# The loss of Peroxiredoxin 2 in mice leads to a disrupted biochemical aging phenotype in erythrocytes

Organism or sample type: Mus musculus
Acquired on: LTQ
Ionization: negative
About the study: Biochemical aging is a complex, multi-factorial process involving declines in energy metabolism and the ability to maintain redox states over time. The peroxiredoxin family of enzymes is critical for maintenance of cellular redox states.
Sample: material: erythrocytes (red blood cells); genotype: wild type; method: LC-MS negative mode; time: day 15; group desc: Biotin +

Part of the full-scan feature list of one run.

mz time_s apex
886.6 356 3.7e4
474.1 356 3.2e4
199.2 356 2.2e4
459.5 356 1.6e4
367.5 357 3.0e4
888.8 357 1.6e4
855.9 357 3.1e4
885.0 357 2.1e4
837.2 357 1.7e4
102.2 358 1.9e4
161.1 359 3.8e4
836.3 359 2.5e4
885.6 359 6.0e4
847.3 359 1.7e4
648.6 359 4.9e4
887.6 360 1.9e4
106.9 360 6.7e4
186.2 360 4.1e4
480.3 360 8.4e4
569.9 360 4.4e4
339.3 360 3.7e4
806.3 360 3.3e4
555.9 360 2.8e4
541.3 360 2.1e4
541.8 361 3.1e4
859.5 361 2.1e4
400.9 361 1.7e4
846.2 361 2.5e4
373.4 361 1.7e4
165.1 362 9.4e4
113.1 362 2.8e4
763.4 363 2.0e4
822.2 363 1.7e4
124.1 363 6.8e4
119.1 364 2.7e4
278.3 364 1.8e4
860.1 365 4.2e4
179.1 365 2.4e4
762.6 365 2.0e4
185.2 365 3.7e4
183.2 365 2.6e4
649.7 365 2.6e4
372.5 365 1.7e4
861.5 366 3.8e4
717.6 366 2.8e4
782.4 367 6.2e4
173.1 367 5.6e4
406.5 367 2.0e4
858.1 367 2.0e4
328.8 367 1.6e4
107.1 367 3.8e4
761.6 367 2.2e4
831.1 368 2.3e4
345.4 368 2.7e5
106.4 368 4.5e4
884.1 369 3.9e4
718.6 369 1.5e4
526.9 369 3.6e4
373.1 369 2.0e4
465.4 369 1.7e5
526.2 369 2.6e4
861.8 369 2.5e4
860.8 369 1.8e4
526.7 370 2.6e4
833.5 370 7.8e4
166.1 370 3.9e4
791.5 370 1.6e4
764.5 371 5.1e4
106.2 371 3.3e4
832.5 372 1.6e5
106.8 372 6.7e4
857.6 372 6.1e4
763.8 372 1.7e4
886.3 372 1.5e4
184.1 372 4.3e4
875.6 372 3.2e4
854.4 373 1.3e5
103.2 373 2.3e4
831.6 374 1.2e5
873.6 374 6.5e4
164.2 374 4.0e4
885.1 374 3.0e4
871.2 374 2.1e4
372.9 374 1.8e4
818.2 375 7.2e4
409.4 375 9.5e4
870.2 375 3.3e4
339.4 376 1.7e4
808.4 376 1.7e4
228.5 377 2.0e4
104.2 378 1.5e4
159.1 378 4.0e4
146.1 378 1.8e4
163.2 380 3.9e4
229.0 380 2.4e4
137.1 380 1.9e4
145.0 381 1.5e5
190.3 383 2.7e4
243.2 386 3.1e4
252.5 386 2.3e4
